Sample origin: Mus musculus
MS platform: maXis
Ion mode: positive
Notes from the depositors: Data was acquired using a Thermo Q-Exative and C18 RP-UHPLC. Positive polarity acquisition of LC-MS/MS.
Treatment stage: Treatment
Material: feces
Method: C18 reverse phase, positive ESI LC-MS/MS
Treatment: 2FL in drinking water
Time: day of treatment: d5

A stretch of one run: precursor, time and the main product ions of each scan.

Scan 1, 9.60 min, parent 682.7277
	117.0815;17
	177.0990;11
	289.1461;11
	410.2169;11
	447.2634;11
	490.7738;12
	629.3667;14
	658.7206;12
	679.4145;13
	682.7261;100

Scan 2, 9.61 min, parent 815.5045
	175.1208;2
	186.1098;2
	331.1864;2
	389.2227;3
	447.2622;2
	563.3389;2
	621.3766;2
	679.4276;2
	737.4565;2
	815.5048;100

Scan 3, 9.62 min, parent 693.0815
	117.0837;4
	275.1288;3
	447.2459;3
	448.2643;2
	533.3079;3
	549.3274;3
	644.3753;2
	690.0656;2
	691.4210;3
	693.0817;100

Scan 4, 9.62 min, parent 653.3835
	446.2416;5
	463.2253;5
	521.2580;6
	629.3789;4
	629.7087;7
	630.0508;7
	634.0519;6
	634.7181;5
	651.3806;4
	653.3837;100

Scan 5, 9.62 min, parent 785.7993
	133.0781;3
	157.1102;3
	186.1107;3
	188.0929;3
	477.2826;3
	731.4332;2
	731.7612;2
	732.0912;4
	737.1050;3
	785.7996;100

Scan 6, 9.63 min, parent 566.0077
	158.9559;10
	184.8779;8
	210.1063;5
	396.2000;5
	403.2305;5
	410.2504;5
	447.2774;7
	491.2850;5
	559.1082;5
	566.0093;100

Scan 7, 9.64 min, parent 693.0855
	99.0760;3
	117.0824;3
	361.1941;2
	389.2193;2
	418.2262;2
	431.2353;2
	579.3347;2
	690.0541;2
	690.4194;2
	693.0858;100

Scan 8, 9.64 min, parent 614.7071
	117.0869;3
	371.2219;3
	389.2262;4
	405.2200;4
	438.2668;2
	446.2585;3
	447.2648;3
	505.3033;5
	506.3081;2
	614.7066;100

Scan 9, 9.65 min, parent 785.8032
	115.0667;3
	144.0678;2
	166.0854;2
	389.2341;2
	391.2050;3
	722.1080;2
	731.7661;3
	737.1097;3
	753.4709;3
	785.8035;100

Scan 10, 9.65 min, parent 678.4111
	233.1609;3
	405.2210;3
	419.2391;4
	447.2749;3
	630.0529;3
	675.3865;7
	675.6407;5
	675.8909;5
	676.4078;2
	678.4099;100

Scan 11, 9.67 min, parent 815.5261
	389.2373;3
	447.2773;3
	505.3146;2
	563.3537;2
	622.3905;2
	679.4340;2
	770.8084;2
	771.1468;2
	771.4781;2
	815.5273;100

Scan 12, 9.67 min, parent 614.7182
	117.0852;2
	331.1982;2
	389.2350;5
	405.2249;3
	447.2727;3
	467.2901;3
	475.2785;2
	505.3127;3
	612.8558;3
	614.7176;100

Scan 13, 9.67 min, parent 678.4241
	117.0853;3
	363.1835;2
	389.2313;2
	489.2786;2
	505.3123;3
	563.3492;2
	675.4211;3
	675.9140;3
	676.4163;3
	678.4231;100

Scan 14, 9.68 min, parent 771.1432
	117.0837;2
	133.0813;3
	257.1230;2
	337.1924;2
	418.2444;2
	717.4470;3
	722.1013;2
	722.7891;2
	768.4659;3
	771.1446;100

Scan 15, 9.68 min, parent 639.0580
	389.2305;6
	419.2069;5
	447.2730;5
	483.2849;6
	606.1038;5
	614.7199;10
	621.3920;6
	637.1550;13
	637.4016;8
	639.0579;100

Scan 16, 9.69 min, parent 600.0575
	117.0897;3
	230.1496;3
	371.2376;3
	389.2407;3
	424.2580;3
	429.2701;3
	438.7957;3
	447.2891;3
	477.2953;3
	600.0562;100

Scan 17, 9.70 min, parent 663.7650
	117.0875;2
	133.0845;3
	177.1099;2
	186.1186;2
	419.2570;2
	447.2775;3
	503.3129;2
	505.3260;2
	615.4080;2
	663.7643;100

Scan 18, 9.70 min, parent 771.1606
	419.2478;3
	665.4265;3
	724.1271;3
	726.7918;3
	727.1262;4
	727.4714;4
	741.4716;3
	768.4710;5
	768.5141;5
	771.1601;100

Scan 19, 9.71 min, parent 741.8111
	133.0833;3
	377.2097;3
	519.3144;3
	687.7602;3
	692.7886;4
	693.1164;2
	693.4548;3
	738.7859;4
	739.4720;4
	741.8124;100

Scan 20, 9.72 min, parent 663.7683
	117.0882;4
	157.1195;2
	374.2195;2
	389.2482;2
	403.2353;2
	433.2685;2
	461.2824;2
	505.3283;2
	563.3689;2
	663.7679;100

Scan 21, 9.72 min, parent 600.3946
	117.0901;3
	175.1339;4
	419.2555;3
	424.2651;3
	437.2905;3
	447.2841;4
	511.3249;4
	563.3658;3
	593.3754;3
	600.3950;100

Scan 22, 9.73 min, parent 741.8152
	147.0990;2
	405.2358;2
	410.2507;2
	429.2748;2
	432.2656;2
	453.2867;2
	693.1124;2
	693.4443;2
	723.4519;2
	741.8167;100

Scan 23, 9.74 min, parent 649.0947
	117.0909;3
	175.1312;3
	197.1070;3
	233.1742;3
	381.2250;3
	505.3268;3
	520.3219;2
	621.4121;2
	646.3973;2
	649.0916;100

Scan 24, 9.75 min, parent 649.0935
	108.0855;2
	115.0747;2
	117.0895;3
	175.1295;3
	391.2250;2
	439.2680;2
	447.2889;4
	460.2881;2
	505.3250;2
	649.0923;100

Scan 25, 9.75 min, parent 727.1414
	89.0547;2
	117.0867;2
	366.7247;2
	435.2691;2
	468.2905;3
	468.7940;2
	651.4279;2
	678.4416;4
	725.1194;2
	727.1404;100

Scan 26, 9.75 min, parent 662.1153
	389.2453;61
	447.2876;100
	467.3087;45
	563.3683;48
	609.3748;46
	621.4044;62
	658.4245;79
	658.7610;88
	659.0961;61
	659.4205;47

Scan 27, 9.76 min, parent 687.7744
	117.0904;7
	133.0848;8
	468.2826;6
	505.3172;7
	663.4344;14
	663.7678;13
	664.1027;10
	664.4254;6
	668.0974;10
	687.7733;100

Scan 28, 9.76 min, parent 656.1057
	117.0898;81
	177.1089;61
	319.1674;61
	389.2451;100
	403.2431;98
	447.2921;98
	490.3075;86
	519.3251;71
	653.4214;70
	653.7546;82

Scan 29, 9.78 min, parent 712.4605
	87.0411;2
	431.2548;2
	463.2744;2
	692.7718;3
	709.4290;2
	709.9601;2
	710.2210;3
	710.4627;3
	710.7066;3
	712.4603;100

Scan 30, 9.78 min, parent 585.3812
	233.1660;3
	315.1791;3
	333.1898;3
	372.2293;3
	380.2415;4
	447.2831;5
	489.3154;3
	505.3260;3
	549.3593;3
	585.3799;100

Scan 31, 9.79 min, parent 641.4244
	175.1276;42
	389.2420;41
	409.2519;35
	410.2480;49
	410.7517;33
	447.2834;100
	468.2886;43
	497.3078;38
	621.4058;46
	639.3995;33

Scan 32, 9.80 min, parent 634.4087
	117.0864;3
	157.1200;2
	175.1290;3
	389.2419;4
	447.2798;2
	467.2947;2
	505.3197;3
	631.6392;3
	631.8925;4
	634.4062;100

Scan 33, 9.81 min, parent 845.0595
	447.2825;2
	505.3220;2
	790.1699;3
	790.5009;3
	790.8336;3
	791.1577;3
	841.8900;3
	842.2241;3
	843.5440;6
	845.0586;100

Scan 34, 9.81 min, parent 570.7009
	99.0775;3
	101.0563;3
	117.0885;3
	311.2915;3
	331.1995;3
	447.2794;4
	505.3221;3
	525.8378;3
	563.3580;4
	570.7010;100

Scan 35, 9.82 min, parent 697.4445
	117.0880;7
	417.2511;2
	438.2683;2
	446.7726;3
	593.3790;2
	649.0897;3
	649.4171;2
	695.1141;2
	695.4322;3
	697.4435;100

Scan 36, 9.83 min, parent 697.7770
	133.0816;1
	233.1680;2
	417.2485;2
	468.2783;2
	477.2838;1
	511.3120;2
	563.3644;1
	649.0808;1
	694.7534;1
	697.7757;100

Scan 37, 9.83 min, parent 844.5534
	447.2754;2
	505.3216;3
	563.3556;3
	621.4019;2
	790.1674;3
	790.4977;5
	790.8278;3
	841.8864;3
	842.2166;5
	844.5522;100

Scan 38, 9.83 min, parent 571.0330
	108.0837;4
	117.0862;4
	389.2400;4
	433.2667;4
	447.2781;5
	448.2888;4
	467.2887;6
	505.3153;5
	563.3685;4
	571.0306;100

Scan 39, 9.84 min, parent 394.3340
	134.0922;22
	135.0975;2
	158.9575;1
	184.8919;1
	313.1869;1
	322.2414;2
	323.2483;5
	323.2996;1
	324.2523;2
	394.3335;100

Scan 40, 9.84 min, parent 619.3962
	331.9425;2
	389.2389;4
	415.9570;2
	447.2766;3
	475.9871;3
	505.3170;3
	539.9842;9
	558.0032;3
	563.3565;3
	619.3952;100

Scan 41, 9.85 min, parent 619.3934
	117.0865;2
	389.2378;4
	395.2385;2
	413.9651;3
	419.2484;3
	447.2765;3
	455.9737;2
	539.9872;8
	616.8599;2
	619.3928;100

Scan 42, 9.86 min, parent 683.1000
	117.0878;4
	361.2076;2
	388.2270;2
	419.2504;2
	433.2634;2
	477.2798;2
	549.3466;2
	679.6573;2
	681.4249;2
	683.0990;100

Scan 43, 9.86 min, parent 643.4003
	317.1465;9
	375.2230;6
	432.2651;6
	433.2191;6
	447.2803;7
	468.2798;6
	619.3917;16
	619.7189;6
	621.3864;7
	643.3999;100

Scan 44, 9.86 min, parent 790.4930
	396.2298;3
	477.2713;3
	487.3046;3
	614.3613;3
	736.7891;3
	741.8111;3
	746.1276;3
	746.4693;3
	788.1883;3
	790.4958;100

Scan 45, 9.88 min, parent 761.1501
	175.1283;3
	367.2061;3
	403.7416;3
	527.3115;3
	707.4372;3
	711.4318;3
	712.4634;3
	712.7874;3
	758.1481;3
	761.1506;100

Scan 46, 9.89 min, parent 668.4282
	101.0583;3
	108.0832;3
	115.0714;3
	313.1855;3
	361.2116;3
	447.2826;3
	463.2790;3
	619.7280;2
	665.7440;3
	668.4269;100

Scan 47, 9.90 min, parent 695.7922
	117.0873;24
	175.1270;22
	313.1900;27
	447.2778;29
	679.4443;25
	692.0977;39
	692.4356;100
	692.7706;62
	693.1030;53
	693.4350;26

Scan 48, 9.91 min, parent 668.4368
	108.0820;3
	115.0721;2
	117.0887;2
	133.0836;3
	313.1941;3
	389.2433;2
	447.2823;4
	505.3259;3
	621.4028;2
	668.4352;100

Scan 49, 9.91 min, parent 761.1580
	117.0882;4
	157.1165;2
	331.1949;2
	424.2622;2
	505.3026;3
	706.7839;2
	712.1179;3
	712.4531;4
	714.4420;2
	761.1569;100

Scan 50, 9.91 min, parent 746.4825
	405.2356;3
	418.2454;2
	425.2575;2
	504.3185;2
	667.4082;2
	697.7841;3
	698.1165;2
	698.4483;2
	743.8146;3
	746.4819;100

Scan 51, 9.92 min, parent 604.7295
	331.2052;2
	380.2324;2
	389.2440;3
	433.2642;5
	447.2849;3
	461.2910;2
	491.3112;4
	505.3253;3
	563.3629;4
	604.7282;100

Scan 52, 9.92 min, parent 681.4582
	117.0885;53
	313.1924;44
	389.2450;45
	409.2603;44
	432.2634;44
	505.3235;58
	563.3623;46
	677.7642;83
	678.0989;100
	678.4367;76

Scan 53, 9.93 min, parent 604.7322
	97.0652;2
	186.1198;3
	373.2302;2
	389.2430;3
	431.2639;2
	438.2823;3
	447.2880;4
	492.3091;2
	563.3748;2
	604.7318;100

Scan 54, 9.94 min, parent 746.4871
	133.0857;2
	175.1289;2
	396.2276;2
	424.2676;2
	449.2686;2
	692.4501;2
	697.4536;2
	697.7838;2
	698.1128;2
	746.4875;100

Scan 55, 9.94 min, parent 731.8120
	157.1205;2
	158.9609;2
	468.2946;2
	519.3185;2
	677.4457;2
	678.1015;2
	682.7756;2
	683.1165;3
	683.4515;2
	731.8118;100

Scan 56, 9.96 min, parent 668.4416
	117.0887;2
	175.1315;2
	331.2049;2
	389.2476;1
	438.2890;2
	447.2891;2
	468.2911;2
	505.3266;2
	621.4106;2
	668.4417;100

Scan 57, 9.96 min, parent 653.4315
	117.0886;2
	157.1220;3
	175.1313;2
	313.1991;2
	389.2480;3
	405.2438;2
	447.2858;4
	475.3012;2
	563.3671;2
	653.4328;100

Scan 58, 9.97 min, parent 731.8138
	117.0902;2
	133.0846;3
	177.1087;2
	391.2267;2
	453.2923;2
	461.2836;2
	505.3271;3
	562.3674;2
	682.7847;3
	731.8143;100

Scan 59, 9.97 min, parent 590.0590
	115.0731;2
	117.0900;2
	375.2306;2
	389.2449;3
	409.2674;2
	447.2864;5
	467.3125;3
	505.3313;3
	587.3854;2
	590.0577;100

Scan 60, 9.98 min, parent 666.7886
	313.1952;38
	380.7345;39
	409.2631;37
	447.2892;56
	505.3297;46
	621.4097;38
	663.0952;80
	663.4341;100
	663.7678;69
	664.1005;40

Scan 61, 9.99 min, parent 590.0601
	175.1311;2
	351.2186;2
	380.2462;2
	389.2466;6
	409.2605;3
	447.2823;3
	505.3291;4
	506.3290;2
	563.3719;4
	590.0598;100

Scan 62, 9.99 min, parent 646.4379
	117.0900;59
	175.1329;57
	380.2426;58
	388.2357;69
	409.2641;71
	417.2570;100
	438.2814;78
	453.2830;54
	475.2976;52
	505.3268;57

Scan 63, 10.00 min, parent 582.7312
	175.1313;42
	313.1965;60
	380.2443;51
	389.2480;100
	409.2666;60
	438.2848;57
	438.7865;44
	447.2892;75
	467.3044;76
	505.3283;42

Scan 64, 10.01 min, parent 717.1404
	108.0850;1
	117.0874;2
	175.1342;2
	373.2336;1
	389.2480;1
	391.2263;1
	447.2879;1
	475.2981;1
	621.4169;1
	717.1408;100

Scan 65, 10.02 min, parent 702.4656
	359.2145;3
	463.2808;2
	548.3474;2
	623.3943;2
	653.4291;2
	653.7665;4
	654.0920;3
	654.4314;2
	699.2118;2
	702.4643;100

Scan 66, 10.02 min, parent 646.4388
	117.0895;48
	186.1249;51
	380.2396;51
	388.2435;50
	389.2476;51
	409.2654;61
	417.2603;64
	446.2813;56
	447.2902;100
	475.2979;49

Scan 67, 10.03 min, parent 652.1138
	359.2153;66
	380.2408;96
	405.2407;61
	446.2806;63
	447.2882;59
	463.2820;78
	505.3268;75
	648.7643;100
	649.4169;64
	650.1713;59

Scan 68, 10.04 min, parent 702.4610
	115.0729;1
	389.2419;2
	417.2558;2
	447.2861;2
	453.2765;2
	467.2949;1
	671.6795;2
	698.9608;1
	700.6896;1
	702.4603;100

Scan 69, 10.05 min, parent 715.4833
	115.0731;56
	363.1955;45
	421.2350;46
	447.2830;43
	505.3278;53
	541.3400;45
	711.7909;62
	712.1269;100
	712.4565;87
	712.7994;53

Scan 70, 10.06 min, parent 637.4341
	361.2101;72
	389.2460;81
	419.2492;74
	424.2695;77
	447.2837;100
	453.2903;88
	563.3632;89
	621.4034;93
	634.9037;81
	635.4080;99

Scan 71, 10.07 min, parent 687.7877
	108.0836;2
	115.0731;2
	395.2387;2
	447.2879;2
	453.2781;2
	505.3294;2
	511.3262;2
	535.3377;2
	563.3693;2
	687.7862;100

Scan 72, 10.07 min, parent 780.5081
	374.2288;2
	475.2913;2
	702.7961;3
	726.1209;2
	731.4755;2
	732.1497;3
	732.4862;2
	739.4545;2
	777.5020;2
	780.5093;100

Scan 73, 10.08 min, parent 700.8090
	117.0883;57
	403.2406;53
	447.2872;55
	461.2809;55
	505.3304;51
	519.3308;53
	697.1164;100
	697.4472;55
	697.7853;83
	698.9708;59

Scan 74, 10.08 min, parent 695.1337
	117.0893;54
	175.1294;54
	389.2436;61
	409.2599;67
	432.2642;65
	461.2822;100
	461.7900;58
	490.3093;57
	519.3226;56
	639.4206;55

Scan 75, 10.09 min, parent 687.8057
	117.0919;2
	175.1366;1
	380.2469;1
	389.2560;2
	417.2730;1
	439.2824;1
	505.3462;2
	555.3683;1
	679.4682;1
	687.8062;100

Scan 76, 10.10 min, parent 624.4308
	389.2548;4
	413.9818;2
	447.2970;4
	476.0001;3
	489.3269;2
	491.3282;2
	540.0132;4
	621.4273;3
	622.0367;24
	624.4312;100

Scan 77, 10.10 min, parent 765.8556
	117.0934;2
	425.2673;2
	475.8049;2
	711.8137;3
	716.8212;3
	717.1595;3
	717.4894;5
	717.8297;3
	763.2328;2
	765.8556;100

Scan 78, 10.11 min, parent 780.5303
	87.0463;2
	133.0892;2
	273.1888;2
	419.2644;2
	454.3036;3
	702.4892;3
	726.4915;2
	775.8475;2
	778.0317;2
	780.5301;100

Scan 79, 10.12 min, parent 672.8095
	117.0939;4
	405.2646;2
	409.7748;2
	417.2726;5
	447.3129;3
	505.3537;3
	607.4225;2
	621.4417;2
	624.4388;3
	672.8097;100

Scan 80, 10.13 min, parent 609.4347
	99.0842;3
	175.1398;3
	331.2213;2
	389.2616;3
	409.2767;3
	447.3078;3
	467.3291;2
	505.3477;5
	554.8832;2
	609.4326;100

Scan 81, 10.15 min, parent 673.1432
	117.0955;1
	347.2147;1
	405.2593;1
	417.2800;1
	447.3079;2
	505.3511;2
	563.3956;1
	579.3859;2
	671.4519;1
	673.1420;100

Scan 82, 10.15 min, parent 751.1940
	373.2504;2
	381.7555;2
	432.2864;2
	468.3116;2
	519.3562;2
	672.7949;2
	702.1583;2
	702.4871;2
	702.8212;2
	751.1935;100

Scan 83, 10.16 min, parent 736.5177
	117.0954;2
	333.1998;2
	388.2552;2
	482.3246;2
	512.3477;2
	687.4757;2
	687.8159;5
	688.1546;3
	688.4798;3
	736.5182;100

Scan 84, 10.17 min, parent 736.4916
	117.0915;2
	133.0837;2
	388.2417;2
	482.3083;2
	526.3469;2
	563.3765;2
	687.4553;2
	688.1219;4
	688.8100;2
	736.4905;100

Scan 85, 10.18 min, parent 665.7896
	115.0733;55
	117.0899;90
	133.0861;54
	197.1144;74
	388.2406;70
	400.2649;58
	409.2686;72
	446.2812;98
	447.2904;100
	505.3322;78

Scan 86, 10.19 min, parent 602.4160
	351.2285;71
	380.2420;80
	389.2499;95
	409.2691;95
	409.7701;79
	438.2858;100
	438.7863;81
	447.2909;93
	467.3042;75
	505.3302;69

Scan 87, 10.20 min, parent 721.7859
	117.0862;2
	388.2263;2
	405.2180;2
	419.2415;2
	672.7573;6
	673.0852;3
	673.4218;3
	673.7468;2
	719.4354;2
	721.7858;100

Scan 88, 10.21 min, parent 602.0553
	313.1855;75
	351.2106;71
	380.2270;79
	389.2334;81
	409.2482;94
	409.7489;68
	438.2646;81
	447.2730;100
	458.2848;85
	505.3093;96

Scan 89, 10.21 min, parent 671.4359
	389.2339;88
	446.2628;63
	447.2675;88
	475.2844;72
	505.3150;100
	563.3525;58
	579.3536;56
	637.3881;58
	668.0762;83
	668.4142;95

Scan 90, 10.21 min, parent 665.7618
	133.0776;59
	313.1866;44
	389.2325;92
	417.2460;69
	429.2627;46
	437.2597;53
	446.2630;100
	447.2675;88
	475.2834;53
	609.7167;45

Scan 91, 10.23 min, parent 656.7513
	117.0836;70
	186.1101;54
	389.2260;66
	395.2280;67
	409.2438;57
	419.2327;87
	424.2492;61
	438.2588;55
	447.2643;100
	621.3761;79

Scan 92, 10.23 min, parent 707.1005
	115.0677;3
	117.0851;3
	453.2692;2
	491.2872;2
	621.3820;3
	658.0741;4
	658.4048;7
	658.7385;4
	659.0755;3
	707.1004;100

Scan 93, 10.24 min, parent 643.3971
	108.0771;3
	117.0844;7
	313.1774;4
	389.2291;3
	431.2458;3
	447.2664;3
	460.2747;4
	489.2933;3
	563.3386;4
	643.3945;100

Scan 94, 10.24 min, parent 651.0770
	117.0835;61
	366.2090;61
	380.2246;100
	389.2302;55
	402.2333;59
	438.2621;64
	447.2624;65
	453.2666;99
	482.2852;91
	649.3799;57

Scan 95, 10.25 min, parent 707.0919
	99.0723;2
	117.0817;2
	410.2296;2
	424.2403;2
	563.3323;2
	658.3967;2
	658.7283;2
	675.1360;3
	704.4229;2
	707.0922;100

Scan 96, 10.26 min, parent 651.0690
	380.2168;75
	395.2246;100
	438.2595;52
	447.2633;66
	453.2575;58
	453.7624;62
	496.2853;62
	505.2928;65
	540.3074;52
	621.3693;57

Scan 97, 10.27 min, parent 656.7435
	230.1342;59
	389.2202;81
	409.2357;86
	424.2360;81
	448.2690;64
	482.2790;100
	563.3337;69
	651.3773;61
	653.3802;87
	653.6230;64

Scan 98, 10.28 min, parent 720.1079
	389.2172;49
	403.2132;39
	409.2325;50
	447.2594;54
	461.2553;49
	490.2735;60
	519.2949;39
	716.4144;87
	716.7524;100
	717.0880;66

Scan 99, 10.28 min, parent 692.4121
	108.0774;3
	175.1194;3
	388.2072;2
	446.7590;2
	448.2604;2
	505.2911;2
	643.7171;2
	644.0544;3
	689.6471;2
	692.4116;100

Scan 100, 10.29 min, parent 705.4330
	117.0823;100
	380.2147;58
	389.2221;74
	410.2290;79
	497.2758;69
	563.3281;56
	658.0564;65
	702.0785;83
	702.4118;96
	702.7397;63

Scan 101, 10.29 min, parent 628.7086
	108.0755;4
	175.1203;3
	186.1126;4
	389.2206;5
	438.2545;3
	467.2689;4
	503.2754;3
	505.2952;5
	563.3338;3
	628.7086;100

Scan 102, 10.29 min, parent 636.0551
	208.1198;66
	344.1900;100
	373.2061;78
	380.2104;62
	409.2281;69
	431.2422;64
	447.2549;83
	460.2642;67
	496.2897;59
	563.3260;67

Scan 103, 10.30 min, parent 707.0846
	117.0812;2
	380.2124;1
	409.2322;1
	439.2440;1
	447.2534;2
	497.2793;1
	505.2915;1
	526.3017;1
	621.3672;1
	707.0853;100

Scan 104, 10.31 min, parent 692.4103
	117.0806;2
	373.2106;1
	380.2173;2
	389.2169;2
	417.2332;2
	453.2508;2
	482.2747;1
	563.3358;1
	679.3990;1
	692.4102;100

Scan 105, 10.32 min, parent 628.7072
	313.1713;2
	342.2004;1
	351.1982;2
	371.2118;2
	380.2119;2
	389.2175;2
	409.2343;2
	438.2503;2
	505.2948;3
	628.7072;100

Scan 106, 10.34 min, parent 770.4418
	388.2019;2
	425.2259;3
	461.2496;2
	467.2619;3
	692.4053;3
	721.4053;3
	721.7472;8
	722.0753;3
	768.4467;3
	770.4422;100

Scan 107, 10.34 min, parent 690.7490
	389.2126;50
	395.2106;57
	417.7266;47
	446.2403;53
	447.2505;100
	505.2858;53
	563.3218;49
	643.3775;54
	679.3935;60
	687.7218;51

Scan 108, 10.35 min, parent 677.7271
	175.1173;3
	389.2147;3
	438.2493;3
	447.2462;3
	505.2870;3
	621.3614;2
	675.1257;4
	675.3842;3
	675.6204;2
	677.7260;100

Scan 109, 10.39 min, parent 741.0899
	117.0783;3
	475.2616;2
	677.7158;2
	692.0632;4
	692.3969;4
	692.7285;6
	693.0634;3
	738.0920;2
	738.4124;2
	741.0898;100

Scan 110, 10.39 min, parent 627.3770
	331.1789;37
	380.2108;36
	389.2110;70
	409.2242;54
	438.2418;70
	438.7444;49
	447.2478;66
	505.2839;100
	563.3169;64
	621.3564;54

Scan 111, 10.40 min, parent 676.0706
	115.0627;39
	380.2037;33
	389.2093;34
	424.2257;51
	438.2423;46
	447.2483;43
	482.2648;36
	511.2846;39
	628.6945;100
	629.3640;45

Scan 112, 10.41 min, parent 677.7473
	175.1202;1
	366.2047;1
	389.2239;1
	409.2365;1
	453.2574;2
	505.2993;1
	535.3135;1
	563.3408;1
	629.0486;1
	677.7473;100

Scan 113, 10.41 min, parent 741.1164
	117.0852;2
	417.2404;1
	447.2600;1
	461.2639;1
	467.7735;1
	477.2711;1
	679.4235;1
	692.4183;3
	692.7516;2
	741.1162;100

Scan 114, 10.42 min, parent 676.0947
	419.2298;91
	438.2631;73
	447.2635;98
	482.2849;85
	511.2983;87
	535.3091;73
	540.3127;85
	621.3812;80
	628.7170;93
	629.0543;100

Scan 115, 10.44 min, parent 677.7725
	175.1292;1
	389.2367;1
	419.2545;1
	424.2586;1
	438.2801;1
	447.2802;1
	453.2792;2
	482.2993;1
	621.4031;1
	677.7732;100

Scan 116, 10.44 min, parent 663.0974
	373.2292;2
	389.2413;2
	409.2556;1
	433.2613;2
	438.2752;2
	447.2807;2
	491.3073;2
	607.3894;2
	621.4047;2
	663.0974;100

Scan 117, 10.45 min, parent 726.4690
	380.2336;2
	439.2591;2
	453.2797;2
	468.2803;2
	475.7917;2
	677.4329;2
	677.7717;4
	678.1034;3
	724.7154;3
	726.4700;100

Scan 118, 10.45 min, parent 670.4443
	117.0879;100
	361.2109;61
	380.7350;51
	395.2372;79
	409.2576;68
	419.2541;74
	447.2811;64
	467.2916;51
	482.3068;55
	511.3226;70
